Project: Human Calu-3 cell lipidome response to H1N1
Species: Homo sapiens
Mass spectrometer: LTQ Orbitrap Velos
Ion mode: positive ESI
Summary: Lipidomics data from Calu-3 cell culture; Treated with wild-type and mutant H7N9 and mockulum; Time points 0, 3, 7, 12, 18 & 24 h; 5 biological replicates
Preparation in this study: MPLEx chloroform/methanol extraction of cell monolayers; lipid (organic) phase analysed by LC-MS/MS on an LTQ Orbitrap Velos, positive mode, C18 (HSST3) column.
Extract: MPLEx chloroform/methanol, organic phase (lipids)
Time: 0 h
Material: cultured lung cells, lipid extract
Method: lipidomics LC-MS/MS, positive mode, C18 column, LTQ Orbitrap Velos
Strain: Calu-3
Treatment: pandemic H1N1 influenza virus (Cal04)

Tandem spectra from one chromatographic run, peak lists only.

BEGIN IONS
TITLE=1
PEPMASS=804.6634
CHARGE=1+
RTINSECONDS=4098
184.082 999
786.417 333
774.837 252
745.261 207
185.124 203
694.923 189
748.559 155
550.284 145
681.477 133
660.705 124
533.298 105
547.768 101
554.045 89
761.398 88
746.836 73
717.739 64
787.735 63
592.920 56
END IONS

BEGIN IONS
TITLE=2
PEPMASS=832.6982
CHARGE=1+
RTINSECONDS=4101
184.033 999
185.074 219
577.786 105
814.395 97
186.099 77
605.514 66
418.810 64
578.664 57
822.870 54
807.198 54
692.540 52
442.512 51
772.932 50
548.203 49
622.499 46
797.793 46
788.861 46
773.591 46
END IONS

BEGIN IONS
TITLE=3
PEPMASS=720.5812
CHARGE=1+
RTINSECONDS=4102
184.068 999
595.496 872
594.725 548
702.894 361
703.582 342
580.467 159
704.400 158
185.029 152
683.613 131
483.487 129
661.591 109
633.429 99
635.106 93
694.118 86
465.341 85
533.448 79
495.516 74
597.640 74
END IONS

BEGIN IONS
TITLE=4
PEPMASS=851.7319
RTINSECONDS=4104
792.653 999
791.612 85
793.590 66
646.772 33
808.704 26
668.844 26
END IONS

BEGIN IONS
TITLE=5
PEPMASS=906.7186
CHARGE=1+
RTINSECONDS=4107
184.007 999
847.740 712
846.719 363
765.748 109
888.713 76
592.694 76
620.617 60
723.775 55
889.762 53
887.732 50
863.623 49
623.623 47
824.790 41
649.698 39
870.668 37
650.654 36
355.129 36
864.518 33
END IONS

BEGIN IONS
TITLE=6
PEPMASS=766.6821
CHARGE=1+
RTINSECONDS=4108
521.449 999
467.403 831
549.480 609
495.434 502
493.419 496
95.084 347
577.511 303
109.100 270
184.071 195
211.203 167
123.115 152
265.249 134
97.100 129
183.172 117
137.131 111
121.100 98
135.115 95
237.218 92
END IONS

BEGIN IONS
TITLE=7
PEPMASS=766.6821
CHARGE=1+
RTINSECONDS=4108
521.538 999
467.485 827
549.551 720
495.499 587
577.575 457
493.499 438
749.734 245
707.568 127
523.581 53
625.598 42
748.669 35
509.571 26
723.646 22
END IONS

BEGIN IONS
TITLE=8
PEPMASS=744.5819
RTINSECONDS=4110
517.442 999
489.390 879
545.504 630
184.014 567
573.515 437
603.596 373
726.678 242
495.454 177
467.416 120
474.357 108
523.578 103
461.289 66
551.593 63
473.460 61
727.560 59
685.551 55
714.673 52
462.355 47
END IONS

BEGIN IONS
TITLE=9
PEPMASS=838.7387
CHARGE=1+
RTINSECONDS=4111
184.071 999
655.610 893
779.590 875
146.980 605
773.530 470
633.615 287
761.491 161
207.995 140
654.609 134
521.251 99
156.135 60
164.006 59
795.619 55
185.072 51
97.099 41
512.734 39
605.541 37
316.130 37
END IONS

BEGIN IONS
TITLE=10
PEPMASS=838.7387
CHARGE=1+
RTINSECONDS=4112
779.693 999
820.460 42
795.855 26
780.601 25
821.104 24
761.606 23
END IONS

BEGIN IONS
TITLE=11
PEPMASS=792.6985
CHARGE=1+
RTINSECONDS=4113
668.667 999
646.830 793
669.663 765
564.706 469
762.640 463
252.270 256
540.465 228
630.671 218
647.790 182
514.847 177
733.401 173
774.803 170
763.724 146
612.705 133
667.977 131
776.924 131
605.697 106
294.354 104
END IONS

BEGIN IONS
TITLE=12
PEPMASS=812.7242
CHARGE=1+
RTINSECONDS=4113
184.071 999
207.995 540
605.541 116
120.965 77
339.286 49
627.521 47
753.576 38
146.980 34
124.998 30
95.084 27
END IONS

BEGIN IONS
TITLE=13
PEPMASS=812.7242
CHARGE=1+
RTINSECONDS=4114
753.573 999
794.865 271
754.524 207
213.129 184
190.987 178
793.882 159
488.272 158
796.296 155
443.327 148
184.080 142
774.282 141
222.035 132
655.539 120
733.987 112
644.713 107
468.438 107
363.179 103
530.516 83
END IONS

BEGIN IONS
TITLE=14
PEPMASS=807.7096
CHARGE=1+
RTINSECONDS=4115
184.071 999
185.074 334
186.075 215
146.979 99
205.963 46
187.078 39
105.084 34
377.288 31
124.997 30
139.181 29
139.067 28
147.177 28
165.998 27
115.125 27
601.377 26
159.964 25
END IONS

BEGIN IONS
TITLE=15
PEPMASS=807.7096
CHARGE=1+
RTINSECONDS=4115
749.751 999
707.124 657
392.427 420
780.916 417
662.766 414
684.599 399
765.008 334
761.485 323
682.471 311
411.071 304
748.102 296
696.454 275
790.631 274
792.276 272
467.764 271
306.269 266
795.240 245
525.177 220
END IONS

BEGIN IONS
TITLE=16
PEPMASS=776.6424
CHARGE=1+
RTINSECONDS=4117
604.662 999
184.032 983
576.616 466
548.254 444
758.756 303
494.490 255
493.449 238
522.544 198
575.538 175
652.796 169
748.396 148
184.981 133
502.842 118
186.150 112
530.533 104
444.705 90
698.525 68
716.800 67
END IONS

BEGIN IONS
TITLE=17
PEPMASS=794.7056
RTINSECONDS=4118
735.581 999
549.295 418
614.688 391
670.781 340
523.608 331
495.538 300
648.722 297
605.571 278
494.588 233
522.654 156
632.817 151
264.276 135
566.857 133
482.472 113
493.518 105
551.526 104
576.559 97
577.735 95
END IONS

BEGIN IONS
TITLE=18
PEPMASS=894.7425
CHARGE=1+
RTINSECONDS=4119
877.788 999
835.632 671
597.553 340
599.569 280
711.545 159
877.124 119
595.506 72
859.829 51
834.835 43
807.750 43
601.662 37
875.900 34
184.006 31
836.343 30
687.863 29
END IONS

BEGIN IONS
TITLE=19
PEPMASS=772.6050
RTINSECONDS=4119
184.005 999
754.673 613
490.539 574
600.735 455
516.596 415
543.475 304
599.992 275
489.403 231
515.667 190
578.764 167
714.950 158
712.711 127
745.368 111
469.132 110
573.197 97
522.576 87
545.392 85
519.334 83
END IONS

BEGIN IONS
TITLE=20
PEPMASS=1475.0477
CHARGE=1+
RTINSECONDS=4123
872.674 999
871.569 925
1415.168 826
875.947 759
1456.284 745
874.604 731
900.656 729
882.543 677
1223.792 653
899.516 644
1457.276 631
533.386 543
1271.045 522
1398.786 503
854.433 474
856.786 455
573.479 431
1378.057 423
END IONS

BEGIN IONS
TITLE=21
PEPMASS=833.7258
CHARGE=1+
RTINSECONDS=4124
184.071 999
185.074 280
186.075 248
747.481 81
463.213 54
124.998 49
187.079 46
207.995 30
120.965 25
146.980 25
95.085 21
465.226 20
END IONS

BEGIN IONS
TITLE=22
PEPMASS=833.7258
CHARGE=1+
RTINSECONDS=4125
747.637 999
816.785 666
775.673 546
817.783 510
749.056 448
579.594 426
778.512 423
329.051 420
630.422 394
581.475 359
707.841 306
467.920 268
818.654 249
580.269 247
596.653 241
664.387 234
583.207 228
546.529 218
END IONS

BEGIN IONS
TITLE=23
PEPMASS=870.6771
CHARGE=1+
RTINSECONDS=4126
746.818 999
184.038 632
851.991 473
811.585 453
464.316 249
852.817 222
627.505 207
571.250 154
490.431 134
724.919 119
848.808 112
807.760 111
403.091 104
783.706 104
608.449 104
465.366 97
613.789 92
645.402 91
END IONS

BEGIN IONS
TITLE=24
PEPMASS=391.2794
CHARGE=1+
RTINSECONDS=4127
279.170 999
149.067 973
373.261 467
167.027 256
113.107 250
261.063 162
374.283 101
294.368 91
331.186 67
256.302 65
349.125 53
133.108 52
217.202 39
303.176 39
153.169 36
289.311 35
273.287 34
341.414 34
END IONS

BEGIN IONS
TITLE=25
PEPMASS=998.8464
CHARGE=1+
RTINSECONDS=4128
313.269 999
184.071 426
537.519 133
265.250 119
97.099 77
793.849 70
123.115 69
863.734 64
109.100 63
114.917 61
195.171 61
365.427 60
335.349 60
201.251 59
183.804 59
150.076 50
END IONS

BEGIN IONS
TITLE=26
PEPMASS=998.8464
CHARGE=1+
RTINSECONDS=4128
537.581 999
555.729 283
313.290 224
427.318 187
980.322 170
739.721 99
981.169 92
563.650 82
963.759 78
581.595 74
555.106 69
852.907 66
938.888 51
957.108 42
671.657 35
868.834 33
713.660 32
964.475 26
END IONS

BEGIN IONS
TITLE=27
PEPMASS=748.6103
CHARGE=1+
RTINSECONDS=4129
183.982 999
731.590 192
185.042 56
625.639 52
730.274 27
689.571 25
364.251 25
690.808 23
365.422 21
589.399 21
186.096 21
END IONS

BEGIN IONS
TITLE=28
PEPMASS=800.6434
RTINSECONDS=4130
184.129 999
548.457 991
783.074 644
782.295 501
295.098 337
547.399 328
742.569 254
570.373 248
784.237 240
545.564 159
502.691 143
455.407 139
543.553 131
754.642 114
727.226 112
744.557 105
798.993 101
563.463 100
END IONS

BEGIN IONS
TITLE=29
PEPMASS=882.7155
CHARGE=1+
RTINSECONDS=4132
864.707 999
184.118 940
823.839 861
824.681 438
599.647 413
822.531 397
865.843 341
839.675 206
656.645 163
840.815 152
626.645 150
600.816 146
565.536 145
675.774 143
589.203 142
597.761 142
655.427 136
422.374 130
END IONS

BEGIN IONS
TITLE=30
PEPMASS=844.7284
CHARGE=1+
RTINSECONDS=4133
593.433 999
826.907 755
720.829 629
785.859 505
827.859 391
786.995 385
521.063 309
788.842 280
826.229 259
591.417 233
737.762 218
633.437 206
661.426 206
481.142 202
502.584 193
746.918 178
185.022 173
587.889 170
END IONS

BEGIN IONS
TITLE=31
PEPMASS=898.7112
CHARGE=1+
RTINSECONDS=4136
183.970 999
839.722 564
880.179 374
881.091 315
838.668 202
492.423 180
840.783 145
855.892 126
520.488 122
617.674 108
619.561 101
504.373 86
842.059 84
881.957 77
574.442 72
715.828 67
464.432 66
863.100 66
END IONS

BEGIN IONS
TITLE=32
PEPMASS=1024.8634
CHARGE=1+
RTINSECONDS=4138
563.681 999
1024.873 979
1006.898 777
581.611 418
989.943 361
1005.911 356
964.915 318
339.308 276
388.098 240
427.418 188
1015.421 186
961.854 183
965.831 177
1008.006 159
313.342 158
967.074 148
768.789 125
577.579 123
END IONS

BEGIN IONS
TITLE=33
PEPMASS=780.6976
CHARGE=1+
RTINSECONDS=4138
721.534 999
762.564 793
723.132 378
763.637 345
749.240 341
656.836 287
682.713 240
756.681 189
744.780 173
312.232 173
509.583 171
634.667 167
447.247 164
662.625 157
600.647 144
210.086 138
369.251 138
479.371 130
END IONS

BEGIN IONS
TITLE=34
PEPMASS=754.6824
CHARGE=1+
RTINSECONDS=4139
509.450 999
481.419 761
495.434 737
537.480 331
523.465 281
95.084 274
109.100 235
211.203 143
123.115 142
467.403 114
551.496 106
97.100 105
137.131 89
239.234 79
111.116 78
225.218 67
565.512 60
183.172 52
END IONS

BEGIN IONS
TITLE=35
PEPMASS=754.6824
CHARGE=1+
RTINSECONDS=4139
509.532 999
495.515 713
481.480 614
537.606 429
523.555 272
551.593 126
467.547 103
696.764 83
565.719 78
737.564 67
736.815 66
695.684 49
453.526 36
738.645 20
END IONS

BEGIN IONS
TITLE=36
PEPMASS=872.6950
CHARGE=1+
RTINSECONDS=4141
854.965 999
184.088 611
813.825 420
492.445 361
853.949 338
464.527 321
785.575 263
591.529 259
465.710 251
565.576 209
705.462 168
801.788 164
587.636 163
834.984 150
490.455 136
576.569 127
571.614 122
780.146 117
END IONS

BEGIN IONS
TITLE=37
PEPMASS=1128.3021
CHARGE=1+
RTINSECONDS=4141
1069.442 999
1111.364 589
1098.063 517
1048.043 501
1090.138 469
1099.555 453
789.447 449
534.326 403
311.107 388
547.690 374
270.205 360
1096.714 333
625.441 327
1072.955 321
877.550 307
340.997 285
1005.698 269
382.186 257
END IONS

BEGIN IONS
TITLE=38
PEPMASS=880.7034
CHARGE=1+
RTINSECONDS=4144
821.721 999
184.042 552
820.687 455
837.778 62
697.812 33
675.779 31
594.670 28
739.904 24
862.403 23
696.808 21
END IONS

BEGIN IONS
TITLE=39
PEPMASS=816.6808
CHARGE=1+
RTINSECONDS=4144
184.075 999
565.385 606
798.799 574
779.628 523
578.360 416
224.935 396
411.349 367
369.132 350
453.509 332
675.861 322
757.684 314
662.705 299
280.959 293
537.161 217
395.035 178
782.048 177
800.631 164
786.064 162
END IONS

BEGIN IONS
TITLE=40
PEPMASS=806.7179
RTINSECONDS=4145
682.751 999
747.715 871
788.768 755
664.805 622
183.960 397
781.979 374
748.781 324
583.642 314
520.442 296
661.838 285
709.978 280
453.449 274
536.223 268
548.589 262
775.308 256
619.703 245
779.710 231
660.533 221
END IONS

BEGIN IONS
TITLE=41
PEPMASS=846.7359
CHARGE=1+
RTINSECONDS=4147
593.346 999
594.447 973
787.856 572
595.350 521
612.472 395
719.878 359
592.299 355
662.334 332
538.768 307
650.569 306
482.545 296
183.990 291
605.682 282
633.478 277
590.523 269
700.871 265
652.596 251
623.494 232
END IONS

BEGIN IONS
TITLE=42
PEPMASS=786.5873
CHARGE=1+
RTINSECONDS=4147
768.919 999
184.035 852
614.588 524
727.340 461
503.281 394
744.848 333
698.970 332
544.564 317
513.356 313
750.723 301
474.461 280
531.572 263
558.526 254
518.678 245
668.685 241
501.017 231
784.965 226
504.416 223
END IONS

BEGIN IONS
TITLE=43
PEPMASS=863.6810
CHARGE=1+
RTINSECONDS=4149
197.044 999
781.692 544
831.764 488
844.863 415
667.627 410
807.694 391
804.717 347
653.708 345
713.524 305
592.582 298
846.206 222
793.870 212
587.504 205
725.662 201
517.094 186
599.482 180
269.231 172
803.686 165
END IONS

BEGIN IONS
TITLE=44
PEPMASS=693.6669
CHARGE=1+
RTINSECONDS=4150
184.071 999
97.100 448
95.084 321
313.269 306
111.115 234
109.100 224
239.233 159
185.074 152
693.663 139
123.115 136
137.131 90
125.131 73
257.243 69
151.146 33
221.221 28
267.260 27
96.088 27
341.298 23
END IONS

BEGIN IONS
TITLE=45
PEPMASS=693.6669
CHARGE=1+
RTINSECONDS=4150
675.721 999
313.257 316
693.667 122
676.498 57
341.264 51
423.467 44
239.205 27
379.452 23
183.984 21
257.315 20
END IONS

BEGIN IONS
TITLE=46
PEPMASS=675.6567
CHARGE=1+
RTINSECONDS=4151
97.100 999
111.115 442
95.084 343
109.100 235
123.115 97
125.131 91
121.100 59
137.130 41
135.115 37
297.273 32
93.069 30
184.070 27
107.084 25
149.131 21
END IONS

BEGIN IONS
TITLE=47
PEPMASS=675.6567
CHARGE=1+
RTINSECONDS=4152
419.469 999
401.443 560
657.641 81
275.278 45
658.527 42
233.262 37
289.320 36
317.278 34
193.212 33
363.386 31
373.415 30
221.270 27
151.124 26
261.304 24
303.349 24
375.443 24
197.232 23
235.275 23
END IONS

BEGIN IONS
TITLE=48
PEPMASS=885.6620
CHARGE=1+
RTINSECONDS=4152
885.661 999
184.071 134
185.074 12
END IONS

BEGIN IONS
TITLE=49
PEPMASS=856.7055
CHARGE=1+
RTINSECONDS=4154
183.994 999
838.834 64
729.774 27
795.011 23
618.687 21
599.752 20
END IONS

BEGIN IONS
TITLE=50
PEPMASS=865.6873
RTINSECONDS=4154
806.712 999
196.995 549
847.830 312
833.791 310
198.081 271
783.736 269
613.496 235
668.881 216
822.795 202
834.847 184
769.739 168
741.725 160
602.217 146
681.691 136
755.683 129
807.750 127
809.815 125
669.700 121
END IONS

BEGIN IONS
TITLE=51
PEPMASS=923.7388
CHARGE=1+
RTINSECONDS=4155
906.862 999
577.596 873
578.607 653
576.656 598
905.877 584
864.687 350
863.794 293
487.283 274
838.784 259
575.831 245
599.622 208
650.531 193
623.488 165
651.576 154
600.916 149
624.431 134
520.374 128
492.390 127
END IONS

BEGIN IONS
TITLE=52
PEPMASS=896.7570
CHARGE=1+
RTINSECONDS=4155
184.071 999
95.084 964
109.100 609
599.494 546
121.100 425
123.115 375
93.069 353
107.084 307
135.115 288
263.233 273
133.099 265
91.053 209
161.130 198
149.130 196
119.084 194
97.100 179
105.069 171
175.146 171
END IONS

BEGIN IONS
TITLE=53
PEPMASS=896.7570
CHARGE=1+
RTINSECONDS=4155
879.790 999
599.523 510
597.554 119
550.529 87
601.558 87
861.904 51
551.530 47
837.819 31
878.893 27
549.370 26
END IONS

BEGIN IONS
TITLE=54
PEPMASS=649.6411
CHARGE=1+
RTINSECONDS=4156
95.084 999
649.636 816
109.100 760
97.100 637
239.233 605
297.275 546
123.115 444
99.116 294
111.115 269
257.244 259
137.130 227
113.131 170
127.146 148
125.131 142
151.146 132
221.223 101
141.161 94
155.177 76
END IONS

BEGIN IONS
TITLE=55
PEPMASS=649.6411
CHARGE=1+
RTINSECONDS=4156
375.446 999
393.407 933
239.205 659
337.408 561
297.289 539
183.114 424
211.174 391
281.248 383
197.235 365
225.221 360
169.195 343
267.284 265
155.174 227
257.238 206
141.119 189
127.109 101
309.387 94
319.394 89
END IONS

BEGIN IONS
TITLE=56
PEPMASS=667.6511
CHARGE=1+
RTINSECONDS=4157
177.184 999
649.726 934
327.262 931
353.431 829
606.727 777
257.264 690
379.436 688
535.297 644
273.149 619
489.690 579
605.697 577
415.330 474
587.652 423
365.428 403
313.083 376
557.597 334
424.363 312
447.426 287
END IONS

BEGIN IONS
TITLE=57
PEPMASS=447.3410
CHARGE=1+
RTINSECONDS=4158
429.203 999
431.179 674
141.110 519
289.286 482
430.155 177
403.213 156
307.378 152
390.222 111
303.342 104
315.281 98
226.131 93
167.120 93
405.235 88
179.009 84
383.290 83
323.139 71
341.189 68
148.954 67
END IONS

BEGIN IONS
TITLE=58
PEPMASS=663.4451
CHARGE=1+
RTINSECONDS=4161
495.259 999
551.320 682
607.382 184
439.197 125
END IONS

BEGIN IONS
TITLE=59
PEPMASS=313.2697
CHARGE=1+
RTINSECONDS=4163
313.269 999
95.084 656
109.100 359
257.244 281
97.100 190
123.115 179
103.074 92
137.131 70
159.078 67
91.053 61
111.043 55
185.094 54
101.059 52
239.234 50
117.089 49
111.115 41
135.116 39
93.069 34
END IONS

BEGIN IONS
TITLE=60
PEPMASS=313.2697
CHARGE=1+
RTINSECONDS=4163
257.204 999
239.292 852
295.240 277
205.119 223
109.093 215
95.071 211
137.129 188
267.304 153
81.082 147
253.213 118
201.174 106
147.097 82
183.091 72
185.220 71
165.161 71
159.084 69
271.256 68
149.129 61
END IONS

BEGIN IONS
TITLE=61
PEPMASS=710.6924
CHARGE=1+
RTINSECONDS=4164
693.746 999
675.724 791
692.701 358
651.611 77
652.637 67
467.328 62
665.538 56
650.542 39
647.553 37
411.389 36
586.649 34
657.802 34
653.493 33
566.559 32
674.687 32
383.382 31
563.651 28
281.331 27
END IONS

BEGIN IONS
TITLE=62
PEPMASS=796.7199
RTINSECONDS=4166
551.555 999
550.570 795
497.510 637
496.520 598
737.609 557
523.543 461
522.549 431
525.576 385
579.589 332
779.850 309
524.544 275
495.571 252
578.685 250
549.600 185
521.527 138
184.084 82
577.665 67
778.733 35
END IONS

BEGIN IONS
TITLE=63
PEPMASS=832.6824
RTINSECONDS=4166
183.998 999
815.916 423
185.056 264
533.538 190
559.534 181
575.587 177
547.483 165
561.577 153
535.586 118
706.550 115
814.751 101
186.082 83
523.507 81
573.498 77
797.884 74
587.628 71
549.514 69
577.572 68
END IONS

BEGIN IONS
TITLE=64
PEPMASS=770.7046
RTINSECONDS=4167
525.551 999
711.585 822
524.490 752
497.504 675
496.499 609
184.079 310
523.689 247
552.562 245
553.494 204
495.570 181
752.772 120
710.606 103
504.411 85
712.543 57
753.739 51
577.046 47
482.338 38
563.707 35
END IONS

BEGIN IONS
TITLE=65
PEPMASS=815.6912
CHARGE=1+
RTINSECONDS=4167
799.768 999
797.811 468
559.619 352
629.724 207
561.501 174
575.559 172
756.245 155
459.680 140
547.479 135
806.647 122
184.059 119
587.549 111
671.815 108
513.503 107
573.810 105
791.319 89
448.133 87
468.117 84
END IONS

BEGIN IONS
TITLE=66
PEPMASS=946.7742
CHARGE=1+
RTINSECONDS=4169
601.625 999
929.793 613
647.617 206
625.605 161
649.587 136
599.677 73
673.713 47
311.239 47
603.670 43
887.719 38
339.318 38
293.210 37
911.970 29
627.684 28
573.586 25
575.674 22
623.642 20
313.313 20
END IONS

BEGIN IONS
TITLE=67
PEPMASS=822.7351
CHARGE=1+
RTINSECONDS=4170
184.071 999
522.452 335
523.456 323
551.487 279
550.483 247
577.502 200
576.500 143
95.084 136
549.477 126
521.449 102
109.100 92
121.099 77
97.100 70
135.115 68
605.533 66
266.252 61
123.115 56
604.527 55
END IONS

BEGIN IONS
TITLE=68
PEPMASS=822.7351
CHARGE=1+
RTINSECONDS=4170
523.535 999
522.525 964
551.571 849
550.544 722
805.759 720
577.578 567
576.576 420
549.568 406
521.530 280
605.579 263
604.611 192
763.719 183
548.581 153
575.524 108
578.452 63
184.129 61
579.607 47
510.576 44
END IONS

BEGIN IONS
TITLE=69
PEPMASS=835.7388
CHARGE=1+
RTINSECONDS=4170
184.071 999
146.979 135
653.607 116
777.566 79
798.028 56
201.065 53
462.836 51
620.780 42
220.964 40
257.126 40
406.456 40
637.669 39
127.047 39
220.233 39
515.028 38
364.795 36
END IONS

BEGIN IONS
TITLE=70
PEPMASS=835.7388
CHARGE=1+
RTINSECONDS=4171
777.604 999
819.056 395
793.665 336
551.649 279
778.762 265
651.831 236
570.883 227
595.617 211
653.588 173
674.453 157
581.491 155
583.513 154
806.481 145
569.487 141
577.593 140
184.144 130
552.596 127
609.627 126
END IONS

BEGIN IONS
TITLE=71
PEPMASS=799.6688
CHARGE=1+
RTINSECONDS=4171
799.668 999
549.480 114
571.461 104
495.434 81
521.448 81
543.430 78
517.415 69
184.071 68
577.511 47
523.464 46
599.492 42
545.446 36
109.100 19
95.084 18
211.202 13
265.249 10
239.233 8
97.100 8
END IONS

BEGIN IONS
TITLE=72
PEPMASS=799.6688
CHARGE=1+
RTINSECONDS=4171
571.549 999
543.511 584
517.493 553
599.580 428
545.498 333
549.564 144
521.546 82
495.481 67
577.556 52
523.531 51
740.657 46
572.521 35
627.595 27
547.454 22
END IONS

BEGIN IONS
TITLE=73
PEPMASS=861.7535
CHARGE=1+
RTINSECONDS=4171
184.070 999
185.074 181
186.075 141
633.534 133
605.504 104
95.084 51
207.964 34
593.240 32
767.340 32
590.900 30
340.791 30
468.973 30
321.807 29
187.079 28
254.967 27
828.241 27
844.948 26
746.972 25
END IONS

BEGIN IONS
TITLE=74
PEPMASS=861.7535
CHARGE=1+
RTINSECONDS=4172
605.595 999
633.541 553
575.640 420
576.972 404
549.529 343
804.003 298
634.769 292
765.783 284
737.738 268
825.866 233
599.494 211
801.451 202
805.648 187
577.880 186
520.444 184
831.620 182
803.156 182
843.448 175
END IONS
